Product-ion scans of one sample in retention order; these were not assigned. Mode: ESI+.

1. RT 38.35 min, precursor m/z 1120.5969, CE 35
mz:1099.9261 int:999
mz:890.2996 int:697
mz:530.1583 int:656
mz:776.3098 int:480
mz:990.1399 int:230
mz:878.0083 int:111

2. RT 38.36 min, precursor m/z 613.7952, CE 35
mz:594.3477 int:999
mz:571.2246 int:773
mz:544.7972 int:541
mz:595.1334 int:517

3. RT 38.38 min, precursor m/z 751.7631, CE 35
mz:746.8781 int:999
mz:715.0953 int:827

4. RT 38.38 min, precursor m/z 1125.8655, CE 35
mz:453.7084 int:999

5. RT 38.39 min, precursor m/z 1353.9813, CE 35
mz:703.4377 int:999
mz:471.3940 int:811
mz:695.3540 int:333
mz:593.6794 int:256

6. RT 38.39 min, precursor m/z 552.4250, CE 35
mz:511.3748 int:999
mz:529.3140 int:866
mz:534.7020 int:822
mz:540.8995 int:725
mz:518.4827 int:596
mz:302.0806 int:289
mz:535.3690 int:260
mz:508.8651 int:219
mz:541.5397 int:208
mz:174.8378 int:205
mz:454.2013 int:185
mz:505.4866 int:160
mz:428.0197 int:97

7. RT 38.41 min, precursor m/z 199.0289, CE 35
mz:157.9055 int:999
mz:181.0474 int:728
mz:135.0411 int:348
mz:107.1460 int:192
mz:113.1474 int:177
mz:111.1414 int:140
mz:92.9482 int:94
mz:163.1878 int:74
mz:153.0741 int:66
mz:97.8539 int:63
mz:108.8808 int:62
mz:74.0795 int:51
mz:82.9894 int:39

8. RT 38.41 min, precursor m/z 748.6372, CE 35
mz:734.5784 int:999
mz:630.3657 int:827
mz:656.7861 int:827
mz:405.8608 int:336

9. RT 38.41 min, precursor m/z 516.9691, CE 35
mz:487.4431 int:999
mz:478.7122 int:730
mz:499.0590 int:327
mz:455.3231 int:299
mz:279.1692 int:270
mz:470.8047 int:263
mz:498.2790 int:258
mz:473.5673 int:246
mz:447.2189 int:212
mz:443.9215 int:189
mz:396.4809 int:108

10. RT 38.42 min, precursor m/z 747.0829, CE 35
mz:468.5242 int:999
mz:729.0375 int:832
mz:526.3470 int:693
mz:486.5434 int:204

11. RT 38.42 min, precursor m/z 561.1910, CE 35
mz:534.5889 int:999
mz:315.3200 int:362
mz:383.7301 int:254
mz:239.9817 int:193
mz:544.3625 int:144

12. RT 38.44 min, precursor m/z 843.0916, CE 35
mz:824.6522 int:999
mz:832.8130 int:977
mz:826.8206 int:741

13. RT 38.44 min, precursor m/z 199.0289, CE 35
mz:157.9096 int:999
mz:96.9746 int:476
mz:82.9582 int:471
mz:181.1144 int:427
mz:111.0570 int:303
mz:106.8571 int:256
mz:163.1374 int:185
mz:92.8636 int:181
mz:128.0293 int:170
mz:99.9918 int:148
mz:171.0470 int:147
mz:94.8592 int:129
mz:98.0518 int:97
mz:178.8778 int:95
mz:120.9415 int:78
mz:108.0314 int:61
mz:80.9530 int:47
mz:110.0910 int:47
mz:93.9998 int:47
mz:74.0188 int:44
mz:121.9883 int:35
mz:123.0714 int:32

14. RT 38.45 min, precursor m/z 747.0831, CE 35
mz:608.7775 int:999
mz:436.2456 int:693
mz:728.1505 int:557
mz:622.0848 int:415
mz:596.8069 int:220
mz:449.8297 int:202
mz:579.8259 int:182
mz:729.1688 int:165

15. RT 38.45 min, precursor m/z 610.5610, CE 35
mz:592.9802 int:999
mz:598.2849 int:763
mz:356.2318 int:759
mz:565.3817 int:715
mz:592.0673 int:698
mz:554.9178 int:401
mz:572.9190 int:262
mz:574.3041 int:180
mz:509.2816 int:173
mz:450.3733 int:156
mz:485.1476 int:102
mz:582.8818 int:98
mz:355.0958 int:84

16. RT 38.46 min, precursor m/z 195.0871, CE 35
mz:138.0404 int:999
mz:153.9039 int:151
mz:177.0526 int:122
mz:167.1203 int:52
mz:148.9727 int:45
mz:133.0230 int:35
mz:151.0663 int:33
mz:152.9677 int:20
mz:122.9589 int:19
mz:135.1399 int:14
mz:186.8772 int:14
mz:88.8937 int:12

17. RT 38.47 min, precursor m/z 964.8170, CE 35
mz:947.2522 int:999
mz:942.6145 int:566
mz:881.2105 int:293
mz:369.3156 int:262
mz:949.7065 int:262
mz:937.6136 int:257
mz:928.3255 int:224
mz:485.0999 int:170
mz:876.8491 int:112
mz:376.0623 int:87
mz:834.5137 int:65

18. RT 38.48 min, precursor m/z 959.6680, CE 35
mz:934.4655 int:999
mz:533.8238 int:898
mz:684.8839 int:810
mz:483.4514 int:377
mz:710.4444 int:319
mz:529.0305 int:253

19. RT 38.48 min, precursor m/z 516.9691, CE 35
mz:498.9504 int:999
mz:345.0114 int:624
mz:474.0380 int:601
mz:505.2384 int:450
mz:367.8509 int:358
mz:368.8584 int:262
mz:281.7236 int:146
mz:358.2623 int:122
mz:245.8866 int:100

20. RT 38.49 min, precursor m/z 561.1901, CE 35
mz:502.3674 int:999
mz:543.0189 int:817
mz:514.9446 int:788
mz:500.7686 int:665
mz:403.4246 int:467
mz:490.0359 int:463
mz:353.0002 int:262

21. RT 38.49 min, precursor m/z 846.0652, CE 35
mz:773.9641 int:999
mz:366.5388 int:584

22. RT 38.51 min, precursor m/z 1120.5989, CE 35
mz:1082.0249 int:999
mz:661.2910 int:496
mz:714.2711 int:237
mz:1049.9791 int:196
mz:811.9049 int:128

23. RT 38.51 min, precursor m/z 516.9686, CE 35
mz:421.7350 int:999
mz:480.9728 int:921
mz:399.3745 int:786
mz:467.6519 int:416
mz:412.3940 int:400
mz:487.4346 int:216
mz:424.6870 int:158
mz:502.0090 int:139
mz:498.5539 int:113
mz:497.9438 int:97
mz:499.1776 int:97

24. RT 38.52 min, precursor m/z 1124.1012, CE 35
mz:1106.4539 int:999
mz:992.0605 int:321
mz:792.1494 int:299

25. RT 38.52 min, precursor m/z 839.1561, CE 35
mz:812.0439 int:999
mz:802.9789 int:796
mz:757.7029 int:228
mz:821.0097 int:80
mz:800.6772 int:73

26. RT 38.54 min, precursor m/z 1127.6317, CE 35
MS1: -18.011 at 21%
mz:761.7399 int:999
mz:715.1125 int:559
mz:1108.6444 int:553
mz:1039.2610 int:444
mz:1046.0258 int:414
mz:1017.2935 int:314

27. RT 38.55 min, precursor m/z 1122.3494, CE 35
mz:989.9805 int:999
mz:889.9683 int:826
mz:991.0752 int:330
mz:1113.4707 int:164
mz:909.8518 int:159
mz:695.1311 int:135
mz:970.1808 int:133
mz:1103.5042 int:124
mz:778.2132 int:123
mz:971.1228 int:93
mz:878.7487 int:92
mz:757.7023 int:61
mz:766.0181 int:50
mz:891.4366 int:47
mz:442.3435 int:33
mz:534.1913 int:28
mz:1021.6449 int:25

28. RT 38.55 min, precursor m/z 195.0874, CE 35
mz:138.0367 int:999
mz:153.9092 int:135
mz:177.1644 int:41
mz:167.0830 int:31
mz:89.0512 int:30
mz:152.8278 int:23
mz:106.8636 int:22
mz:180.0058 int:14

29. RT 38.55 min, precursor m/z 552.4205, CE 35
mz:509.0532 int:999
mz:533.9445 int:905
mz:448.7330 int:635
mz:456.2031 int:591
mz:417.7795 int:469
mz:425.0697 int:293
mz:426.0579 int:186
mz:487.1946 int:182
mz:533.2451 int:179
mz:392.0575 int:147

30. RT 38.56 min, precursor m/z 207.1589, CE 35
mz:151.0620 int:999
mz:145.0311 int:526
mz:133.0413 int:376
mz:188.9812 int:232
mz:89.0025 int:120
mz:161.1960 int:49
mz:107.0839 int:26
mz:99.0467 int:26
mz:119.0760 int:24
mz:83.0874 int:23
mz:181.0448 int:16
mz:147.0186 int:16
mz:126.9550 int:13
mz:162.8077 int:11
mz:165.9188 int:11

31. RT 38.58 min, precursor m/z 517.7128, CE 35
mz:200.1888 int:999
mz:499.4199 int:652
mz:417.3740 int:547
mz:398.0002 int:403
mz:500.1463 int:337
mz:472.3099 int:269
mz:194.9597 int:231

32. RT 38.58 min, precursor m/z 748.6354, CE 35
mz:639.3245 int:999
mz:743.9561 int:696
mz:691.3743 int:416
mz:730.6163 int:84

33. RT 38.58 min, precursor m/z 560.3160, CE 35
mz:399.3423 int:999
mz:542.4799 int:942
mz:395.4020 int:717

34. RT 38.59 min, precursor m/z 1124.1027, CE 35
mz:1116.5543 int:999
mz:669.2556 int:844
mz:732.3219 int:620
mz:772.7095 int:431
mz:880.1699 int:326
mz:892.1094 int:223
mz:1105.4043 int:158

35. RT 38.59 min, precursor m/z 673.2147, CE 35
mz:662.6703 int:999
mz:637.0994 int:629
mz:626.6595 int:549
mz:609.2707 int:450
mz:411.1682 int:426
mz:575.2787 int:341
mz:391.8564 int:275
mz:654.4698 int:275
mz:264.8355 int:80

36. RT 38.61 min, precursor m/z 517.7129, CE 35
mz:497.6714 int:999
mz:506.7105 int:390
mz:471.8423 int:276
mz:473.9579 int:252
mz:499.0147 int:225
mz:445.0243 int:209
mz:370.2491 int:190
mz:471.0302 int:180
mz:454.3253 int:146
mz:476.5692 int:144
mz:332.2201 int:48
mz:481.7475 int:34
mz:391.1225 int:31

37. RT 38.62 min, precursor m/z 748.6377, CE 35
mz:737.0748 int:999
mz:397.6548 int:342
mz:739.3812 int:247
mz:532.5745 int:230
mz:656.3085 int:189
mz:707.7510 int:174
mz:377.7786 int:70

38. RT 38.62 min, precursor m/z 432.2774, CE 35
mz:415.2503 int:999
mz:187.0455 int:129
mz:326.7664 int:78
mz:410.9408 int:72
mz:370.4171 int:70
mz:396.8162 int:50
mz:315.0560 int:21
mz:357.8573 int:11
mz:383.4121 int:11

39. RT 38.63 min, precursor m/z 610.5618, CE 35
mz:584.2094 int:999
mz:572.0686 int:877
mz:486.9755 int:755
mz:592.8641 int:684
mz:602.0805 int:572
mz:540.6795 int:378
mz:156.0491 int:315
mz:483.0191 int:288
mz:227.1034 int:282
mz:559.7514 int:264
mz:608.8828 int:247
mz:466.9812 int:240
mz:573.9666 int:152
mz:591.9858 int:134
mz:564.8965 int:111
mz:355.3848 int:91
mz:514.9759 int:84
mz:603.5226 int:71

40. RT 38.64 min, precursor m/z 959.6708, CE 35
mz:628.2155 int:999
mz:874.2916 int:126

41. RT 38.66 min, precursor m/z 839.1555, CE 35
mz:735.2675 int:999
mz:830.5878 int:874
mz:827.1215 int:632
mz:824.6428 int:558
mz:621.4891 int:476
mz:802.8166 int:410
mz:417.2748 int:402
mz:682.0172 int:386
mz:552.2189 int:382
mz:727.9661 int:317
mz:800.8934 int:214
mz:751.5909 int:209
mz:309.1573 int:167
mz:825.5935 int:108
mz:483.2873 int:107
mz:807.7013 int:91
mz:766.8887 int:71
mz:820.9087 int:62
mz:780.5758 int:38

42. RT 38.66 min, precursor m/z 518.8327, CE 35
mz:271.1403 int:999
mz:477.8371 int:407
mz:484.9822 int:211
mz:495.4749 int:123
mz:517.0112 int:107
mz:475.2195 int:106
mz:478.4792 int:101
mz:392.9623 int:82
mz:500.1654 int:71
mz:490.4062 int:70
mz:485.9685 int:68
mz:473.4311 int:55
mz:383.1942 int:51
mz:461.4320 int:47
mz:402.3340 int:44
mz:501.0159 int:44
mz:205.9565 int:26
mz:482.9944 int:24
mz:421.1965 int:22
mz:433.4244 int:18

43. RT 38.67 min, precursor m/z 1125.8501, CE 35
mz:989.9229 int:999
mz:787.4974 int:220
mz:657.8793 int:149

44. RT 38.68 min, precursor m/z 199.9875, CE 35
mz:158.8699 int:999
mz:182.0935 int:40
mz:96.9981 int:36
mz:172.0785 int:34
mz:111.8949 int:28
mz:177.1041 int:24
mz:143.0432 int:14
mz:155.8589 int:11
mz:97.9105 int:10

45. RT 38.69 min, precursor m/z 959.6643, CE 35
mz:950.5305 int:999
mz:710.4694 int:156
mz:871.5286 int:139

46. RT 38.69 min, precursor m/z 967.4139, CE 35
mz:938.6333 int:999
mz:950.0374 int:419
mz:903.7656 int:220
mz:930.6379 int:169
mz:819.7697 int:119
mz:955.4238 int:40

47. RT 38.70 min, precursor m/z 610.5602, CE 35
mz:597.2700 int:999
mz:545.8089 int:520
mz:354.9576 int:488
mz:551.2678 int:449
mz:592.8594 int:421
mz:601.0720 int:387
mz:591.2460 int:373
mz:560.4212 int:350
mz:587.0573 int:213
mz:424.2504 int:180
mz:572.1501 int:159
mz:565.7742 int:142
mz:569.6299 int:136
mz:564.2534 int:132
mz:543.3740 int:131
mz:528.9666 int:128

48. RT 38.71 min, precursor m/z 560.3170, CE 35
mz:541.3621 int:999
mz:523.9510 int:697
mz:429.9371 int:383
mz:416.1381 int:375
mz:350.1898 int:369
mz:542.3710 int:275
mz:543.3688 int:225
mz:471.0972 int:125
mz:285.8784 int:74

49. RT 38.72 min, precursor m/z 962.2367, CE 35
mz:908.9273 int:999

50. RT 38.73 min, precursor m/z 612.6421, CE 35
mz:594.8661 int:999
mz:455.2955 int:430
mz:551.8195 int:288
mz:530.1154 int:247
mz:567.0443 int:222
mz:500.9306 int:147
mz:601.1362 int:125
mz:396.7681 int:111
mz:576.7535 int:80
mz:522.4261 int:72

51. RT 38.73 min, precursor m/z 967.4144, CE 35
mz:910.9765 int:999
mz:948.5737 int:408
mz:871.7941 int:365
mz:890.8569 int:271
mz:494.7431 int:261

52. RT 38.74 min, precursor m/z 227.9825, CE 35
mz:186.8579 int:999
mz:210.1054 int:62
mz:167.0506 int:30
mz:209.0769 int:28
mz:211.2208 int:19
mz:84.9305 int:11

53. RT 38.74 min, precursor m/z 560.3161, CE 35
mz:401.9051 int:999
mz:542.2253 int:770
mz:470.5585 int:464
mz:542.8299 int:453
mz:443.1188 int:447
mz:419.2338 int:441
mz:513.3668 int:328
mz:527.4231 int:249
mz:505.9721 int:219
mz:523.4579 int:140
mz:533.2354 int:127

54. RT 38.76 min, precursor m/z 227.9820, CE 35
mz:186.9023 int:999
mz:210.0314 int:27
mz:211.1302 int:22
mz:170.1314 int:18
mz:192.1659 int:17
mz:144.1416 int:15
mz:113.9997 int:15

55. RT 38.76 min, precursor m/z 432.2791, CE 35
mz:415.2689 int:999
mz:358.1257 int:24
mz:350.9875 int:24
mz:390.9229 int:20
mz:396.8224 int:18
mz:235.0090 int:17
mz:362.1266 int:17

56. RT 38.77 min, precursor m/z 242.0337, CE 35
mz:201.1329 int:999
mz:153.8330 int:528
mz:159.0392 int:471
mz:213.1625 int:316
mz:123.0625 int:216
mz:150.8660 int:140
mz:182.9637 int:135
mz:213.8750 int:65

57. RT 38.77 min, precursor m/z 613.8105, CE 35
mz:572.8309 int:999
mz:583.7123 int:851
mz:575.6385 int:676
mz:611.5308 int:543
mz:514.1852 int:451
mz:499.2031 int:369
mz:527.2602 int:256
mz:609.0782 int:231
mz:517.8853 int:197
mz:521.0538 int:196
mz:552.8204 int:88
mz:595.1772 int:78

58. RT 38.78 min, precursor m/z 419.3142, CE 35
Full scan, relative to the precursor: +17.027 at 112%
mz:378.1382 int:999
mz:401.1974 int:977
mz:383.0239 int:434
mz:274.2289 int:372
mz:293.0399 int:300
mz:335.3015 int:294
mz:366.2706 int:262
mz:317.2005 int:237
mz:313.3594 int:187
mz:275.0334 int:167
mz:374.4295 int:154
mz:148.8472 int:153
mz:390.9416 int:152
mz:126.9405 int:151
mz:410.2986 int:139
mz:338.3384 int:139
mz:402.2425 int:132
mz:373.0111 int:121
mz:333.9433 int:114
mz:211.1357 int:113
mz:375.7121 int:82
mz:384.3711 int:80

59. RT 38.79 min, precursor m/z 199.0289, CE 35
mz:157.9323 int:999
mz:181.0910 int:581
mz:96.8794 int:354
mz:111.0365 int:339
mz:120.9942 int:248
mz:114.1519 int:215
mz:162.9731 int:210
mz:94.9438 int:205
mz:83.0032 int:196
mz:152.9127 int:196
mz:135.1236 int:185
mz:98.0083 int:156
mz:106.9233 int:153
mz:68.9148 int:131
mz:81.0684 int:128
mz:66.9645 int:118
mz:124.8705 int:116
mz:128.0497 int:111
mz:93.0386 int:109
mz:168.9444 int:95
mz:138.0570 int:91
mz:141.0637 int:91

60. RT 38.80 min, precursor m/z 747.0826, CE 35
mz:706.0624 int:999
mz:728.4410 int:396
mz:696.4343 int:277
mz:654.2081 int:213
mz:557.3093 int:206
mz:662.3364 int:173
mz:717.5040 int:168
mz:701.2053 int:153
mz:724.8002 int:111
mz:700.3821 int:92

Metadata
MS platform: LTQ-FT (Thermo Fisher Scientific)
Sample: a blank or control run
Project: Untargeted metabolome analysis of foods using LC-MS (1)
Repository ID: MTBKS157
